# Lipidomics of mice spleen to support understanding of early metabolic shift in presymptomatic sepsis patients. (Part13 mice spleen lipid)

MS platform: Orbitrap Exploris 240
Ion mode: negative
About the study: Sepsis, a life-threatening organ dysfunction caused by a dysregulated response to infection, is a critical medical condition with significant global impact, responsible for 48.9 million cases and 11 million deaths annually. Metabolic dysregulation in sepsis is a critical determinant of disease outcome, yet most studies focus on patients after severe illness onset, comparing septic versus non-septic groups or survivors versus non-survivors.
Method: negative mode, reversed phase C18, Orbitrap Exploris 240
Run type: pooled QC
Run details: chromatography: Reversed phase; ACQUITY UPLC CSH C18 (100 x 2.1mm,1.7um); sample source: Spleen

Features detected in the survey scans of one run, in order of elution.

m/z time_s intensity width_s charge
311.169 377 4.0e5 10 -
639.127 378 2.2e6 7 1
813.136 378 4.3e5 5 -
1367.350 379 2.8e6 6 1
724.146 379 2.3e6 8 -
756.175 379 8.7e5 9 -
757.173 379 7.6e5 7 -
567.087 379 7.2e5 5 -
594.185 379 7.0e5 4 -
768.188 379 6.3e5 7 1
775.067 379 6.3e5 5 -
242.944 379 6.2e5 27 -
774.069 379 6.2e5 6 -
831.094 379 6.1e5 8 -
773.204 379 6.1e5 5 -
417.071 379 8.6e5 7 -
594.060 379 7.1e5 5 -
1420.260 379 5.0e5 5 1
807.043 379 4.8e5 5 -
389.076 380 7.3e5 6 -
751.158 380 6.5e5 5 -
642.124 380 5.3e5 5 -
773.144 380 4.2e5 5 -
742.155 380 4.1e5 9 -
816.070 380 3.8e5 8 -
725.144 381 9.9e5 8 1
849.112 381 7.7e5 7 -
850.115 381 7.4e5 6 1
615.128 381 6.6e5 7 1
773.068 381 4.9e5 8 -
871.533 381 4.7e5 5 -
745.116 381 3.3e5 5 -
866.162 381 3.2e5 5 -
896.154 381 2.9e6 7 -
898.153 381 7.8e5 5 -
831.044 381 4.1e5 5 -
828.094 382 1.9e6 9 1
805.104 382 1.4e6 8 1
930.132 382 4.9e5 7 -
1018.021 382 4.1e5 8 1
813.033 383 1.2e6 8 1
943.023 383 6.6e5 9 -
655.068 383 5.1e5 5 -
1020.020 383 5.0e5 7 1
875.151 383 3.9e5 9 -
965.076 383 3.8e5 7 -
806.042 383 3.6e5 5 -
956.149 383 3.6e5 6 -
754.179 383 3.0e5 3 -
853.134 383 7.3e5 10 1
931.138 383 7.3e5 9 1
880.154 383 4.4e5 8 1
812.545 383 2.9e5 5 1
713.146 384 5.9e5 6 -
929.132 384 5.7e5 7 -
714.147 384 4.6e5 6 1
958.146 384 3.7e5 5 -
784.512 384 3.1e5 8 -
952.051 385 1.6e6 9 1
933.125 385 1.6e6 10 1
962.076 385 1.2e6 8 1
944.020 385 9.8e5 10 1
877.129 385 8.4e5 10 -
942.022 385 7.8e5 10 -
1009.131 385 6.8e5 9 1
1028.049 385 6.5e5 9 1
967.173 385 6.5e5 11 1
1007.148 385 6.2e5 9 1
879.128 385 5.7e5 10 -
1083.144 385 3.0e5 6 1
981.077 385 2.8e5 7 1
206.973 385 1.3e6 7 -
978.130 385 5.2e5 8 -
1104.067 385 3.4e5 7 1
249.978 385 3.2e5 8 -
1102.069 385 3.0e5 5 1
219.845 387 3.7e5 5 -
256.955 387 3.4e5 7 -
769.149 387 7.4e5 5 1
778.044 387 4.4e5 4 1
788.073 387 4.3e5 5 1
892.085 387 3.5e5 7 -
210.950 387 3.2e5 7 -
894.085 387 2.9e5 6 1
873.159 388 3.9e5 7 1
940.162 389 6.5e5 5 1
371.066 389 3.6e5 4 -
235.926 389 2.8e5 8 -
864.163 390 2.7e6 6 1
749.167 390 1.8e6 10 1
756.174 390 1.8e6 8 -
817.071 390 7.9e5 10 -
806.041 390 5.2e5 8 1
863.164 391 2.9e6 7 -
803.139 391 1.8e6 8 1
724.143 391 1.7e6 10 1
775.065 391 1.3e6 10 1
869.553 391 1.1e6 6 2
833.043 392 5.2e5 5 -
773.534 392 1.6e6 6 1
757.172 392 1.4e6 10 1
524.080 392 1.0e6 7 -
826.100 392 8.3e5 10 -
781.069 392 6.6e5 8 -
755.173 393 2.5e6 9 -
823.062 393 2.2e6 8 1
773.069 393 1.6e6 10 1
816.071 393 1.2e6 10 -
878.076 393 9.8e5 9 -
771.146 393 9.0e5 20 -
773.145 393 7.3e5 8 -
819.141 393 6.8e5 5 -
870.557 393 6.7e5 6 -
595.217 393 6.0e5 5 -
751.158 394 2.1e6 8 1
594.042 394 2.0e6 7 -
762.506 394 1.8e6 7 1
203.074 394 1.3e6 7 -
595.039 394 1.3e6 7 -
1420.260 394 1.2e6 6 1
868.047 394 1.1e6 9 1
814.031 394 1.1e6 8 -
880.075 394 7.4e5 8 -
831.045 394 7.3e5 4 -
783.101 394 6.5e5 8 -
844.146 394 5.3e5 10 -
567.089 394 1.8e6 8 1
612.133 394 1.8e6 5 1
841.072 394 9.6e5 7 -
201.071 394 8.3e5 7 -
227.494 394 5.7e5 8 -
525.077 394 4.6e5 6 -
611.131 395 2.3e6 7 -
896.085 395 5.9e5 8 -
772.145 395 5.5e5 10 -
746.129 395 5.2e5 5 -
683.202 396 2.2e6 5 -
740.545 396 2.0e6 6 1
879.075 396 7.5e5 9 -
842.146 397 8.9e5 11 1
850.112 398 1.2e6 5 1
876.144 398 7.0e5 4 -
1028.047 398 6.4e5 4 1
827.100 398 5.2e5 4 -
821.115 398 4.6e5 5 -
849.113 398 1.2e6 7 -
553.232 398 2.9e5 4 -
205.840 399 5.7e5 5 -
590.198 399 5.2e5 5 1
960.067 399 4.1e5 3 -
866.162 399 2.8e5 3 -
550.183 400 2.5e6 6 1
569.195 400 6.5e5 6 1
544.194 400 4.8e5 6 1
249.978 400 8.3e5 8 -
311.169 400 5.2e5 12 -
217.865 400 5.1e5 6 -
440.889 400 4.6e5 7 -
599.228 400 4.1e5 5 -
207.837 400 3.9e5 8 -
339.199 400 3.0e5 8 -
221.025 401 1.1e6 7 -
235.926 401 8.0e5 9 -
239.949 401 6.5e5 6 -
225.897 401 6.4e5 5 -
610.253 401 5.9e5 5 1
590.334 401 5.0e5 6 -
288.936 401 3.9e5 7 -
560.212 401 3.3e5 5 -
297.153 401 3.2e5 5 -
229.921 401 3.1e5 6 -
485.273 401 3.0e5 4 -
953.122 401 1.8e6 9 1
591.329 401 1.8e6 6 1
600.225 401 1.4e6 5 1
547.322 401 1.3e6 5 1
967.173 401 1.1e6 8 1
215.868 401 7.2e5 6 -
531.350 401 4.2e5 5 -
530.269 401 4.0e5 3 -
486.280 401 3.7e5 5 -
514.276 401 2.8e5 4 1
877.125 402 1.4e6 8 1
421.226 402 6.2e5 5 1
545.346 402 4.3e5 5 1
313.078 403 2.6e6 9 1
223.028 403 2.4e6 14 -
371.066 403 7.7e5 8 1
240.058 403 4.4e5 10 -
225.025 403 3.1e5 7 -
1070.113 403 3.1e5 10 -
297.047 403 9.0e5 17 1
981.226 403 3.7e5 6 1
224.027 403 3.4e5 9 -
881.211 404 5.0e5 11 -
387.097 404 4.6e5 8 -
885.549 404 2.8e5 8 1
1095.219 405 6.5e5 5 1
1081.147 405 4.2e5 8 1
1072.113 405 3.6e5 10 1
1080.143 405 3.4e5 8 -
1043.171 405 3.2e5 8 1
877.524 405 8.3e5 8 1
737.537 406 5.0e5 9 -
883.540 406 3.7e5 7 1
892.488 406 3.0e5 8 1
815.553 407 1.3e6 8 1
945.511 407 4.5e5 8 1
805.193 407 3.3e5 11 -
976.132 407 1.0e6 16 1
818.067 407 6.1e5 18 1
799.138 407 5.7e5 16 1
853.136 407 4.2e5 5 1
933.127 408 1.7e6 9 1
962.079 408 1.7e6 5 1
952.051 408 1.2e6 6 1
804.196 408 4.0e5 16 -
880.153 408 3.0e5 5 1
909.550 409 6.9e5 7 1
944.019 409 3.0e5 7 1
951.177 409 2.8e5 22 -
947.178 410 1.3e6 25 -
738.507 410 6.5e5 7 1
918.547 410 6.1e5 8 1
960.148 410 3.3e5 10 -
980.518 411 3.2e5 8 1
299.002 411 3.0e5 24 -
956.151 411 1.5e6 9 1
966.103 411 1.2e6 24 1
801.129 411 6.2e5 19 1
931.131 412 1.8e6 12 1
983.049 412 3.6e5 7 1
1038.078 413 1.8e6 10 1
929.132 413 1.7e6 12 1
948.178 413 1.2e6 25 1
1036.097 413 3.8e5 18 1
770.513 413 1.0e6 7 1
956.072 413 7.2e5 21 -
959.072 413 5.7e5 22 1
1011.128 414 1.9e6 10 1
1028.050 415 2.5e6 9 1
1034.042 415 2.7e5 9 1
1020.019 415 1.3e6 8 1
1018.021 415 9.9e5 9 1
957.074 415 5.5e5 19 -
818.516 415 3.1e5 8 1
205.840 418 3.3e5 18 -
1094.037 418 3.0e5 10 1
1102.067 420 6.1e5 10 1
1026.067 420 4.9e5 14 1
810.528 420 3.4e5 7 1
1083.151 421 6.1e5 12 1
221.842 421 4.8e5 19 -
1112.096 421 3.7e5 11 1
782.637 422 1.4e6 9 1
878.125 422 1.0e6 15 -
967.173 422 9.4e5 17 1
879.124 422 9.2e5 17 1
1081.165 422 4.6e5 13 1
876.575 422 1.3e6 10 1
219.845 424 7.0e5 21 -
950.176 424 5.6e5 26 -
958.072 424 9.0e5 21 -
856.510 424 6.2e5 8 1
918.481 424 4.2e5 9 1
867.187 425 3.1e5 9 -
871.184 426 3.5e5 11 1
207.837 426 3.4e5 18 -
892.085 426 2.9e5 21 1
902.591 426 4.3e5 9 1
836.581 427 5.9e5 8 1
894.088 428 3.1e5 17 1
916.146 430 2.8e6 9 1
888.059 430 1.6e6 7 1
886.060 430 1.1e6 7 1
930.199 430 4.4e5 8 1
920.166 430 4.0e5 9 1
958.094 431 3.9e5 7 -
901.245 431 3.5e5 9 1
863.162 432 2.1e6 7 1
815.232 432 1.2e6 7 1
859.198 432 8.8e5 8 1
844.532 432 6.2e5 8 1
906.502 432 3.8e5 7 1
937.177 432 3.8e5 9 1
855.134 432 3.5e5 9 1
999.128 432 3.3e5 18 -
934.133 432 3.3e5 10 1
585.328 432 2.9e5 15 -
854.139 432 3.5e5 8 -
853.135 432 3.5e5 9 -
952.052 432 3.2e5 9 1
946.071 432 2.8e5 10 1
727.108 434 1.6e6 10 1
931.145 434 5.5e5 10 1
956.103 434 4.9e5 8 -
948.071 434 3.6e5 10 1
904.124 434 3.3e5 10 1
895.154 434 2.9e6 14 -
897.152 434 9.2e5 14 -
736.492 434 3.1e5 7 1
1000.129 434 2.9e5 19 -
804.105 436 1.0e6 10 1
1021.523 436 3.6e5 7 1
896.153 436 1.6e6 14 -
953.536 436 1.3e6 8 1
803.104 436 1.3e6 10 -
1083.494 436 3.9e5 7 1
869.186 436 3.3e5 22 1
1015.507 437 7.9e5 8 1
802.127 437 5.6e5 7 -
898.151 437 3.3e5 15 -
1001.126 437 3.1e5 16 -
976.132 438 7.4e5 16 1
801.126 438 6.5e5 7 -
945.202 438 3.7e5 7 1
867.189 438 3.5e5 7 -
894.203 438 2.9e5 8 1
371.066 438 2.2e6 7 1
1043.173 438 4.6e5 21 -
225.025 438 3.7e5 7 -
1095.218 438 3.5e5 8 1
868.189 438 3.3e5 7 -
445.085 439 6.8e5 8 1
299.043 439 4.1e5 7 -
373.045 439 4.0e5 9 1
1027.230 439 1.3e6 6 1
298.047 439 6.6e5 6 -
241.056 439 3.0e5 10 -
877.214 440 1.5e6 10 1
956.517 440 1.0e6 10 1
224.027 440 4.6e5 10 -
760.513 440 4.2e5 15 -
299.027 440 3.7e5 8 1
387.097 440 3.5e5 8 1
894.547 441 1.9e6 10 1
240.059 441 3.6e5 11 -
878.523 441 3.2e5 10 -
843.549 441 2.7e5 11 -
889.251 441 7.8e5 7 1
816.531 441 6.9e5 10 1
1024.504 441 4.8e5 10 1
830.494 441 4.2e5 9 1
962.534 442 4.0e5 10 1
988.168 442 2.9e5 6 1
911.570 443 3.8e5 8 1
967.174 443 7.7e5 9 1
493.242 443 3.9e5 14 1
210.950 444 7.2e5 16 -
221.025 444 7.1e5 12 1
880.123 444 5.0e5 8 1
256.955 445 6.3e5 16 -
299.002 445 3.2e5 9 -
746.512 447 1.7e6 8 -
1044.171 447 4.4e5 21 1
720.496 447 4.1e5 7 -
607.138 447 3.1e5 7 1
914.026 448 4.7e5 6 1
878.590 448 4.1e5 7 1
912.029 448 4.0e5 6 1
861.183 451 1.2e6 9 -
960.050 451 1.1e6 6 1
900.180 451 1.0e6 8 1
968.089 451 1.0e6 10 1
958.053 451 9.4e5 5 1
892.172 451 8.2e5 7 -
931.107 451 6.9e5 8 -
955.051 451 6.8e5 8 -
982.088 451 5.6e5 8 -
920.082 451 5.5e5 8 1
946.156 451 5.5e5 8 -
747.516 451 1.7e6 10 1
983.089 451 7.0e5 6 1
812.127 451 6.1e5 8 1
920.561 451 6.0e5 12 -
982.534 451 3.8e5 10 1
942.020 451 3.6e5 5 1
945.079 451 3.1e5 8 -
946.020 451 2.8e5 3 -
749.580 452 1.3e6 8 1
744.069 452 1.0e6 6 -
746.048 452 5.1e5 6 -
744.252 452 4.9e5 10 -
203.074 452 4.8e5 12 -
751.132 452 3.9e5 9 -
854.133 452 3.6e5 8 -
201.071 452 3.6e5 10 -
858.187 452 3.2e5 10 -
653.087 453 1.9e6 8 1
744.051 453 1.4e6 8 -
859.184 453 1.2e6 10 1
952.051 453 8.7e5 10 -
855.134 453 4.7e5 9 -
856.510 453 4.0e5 7 -
842.549 453 3.2e5 10 -
1069.110 453 3.0e5 5 -
953.178 453 2.7e5 10 -
203.087 453 1.5e6 10 -
954.049 453 8.0e5 8 -
862.183 453 7.4e5 8 1
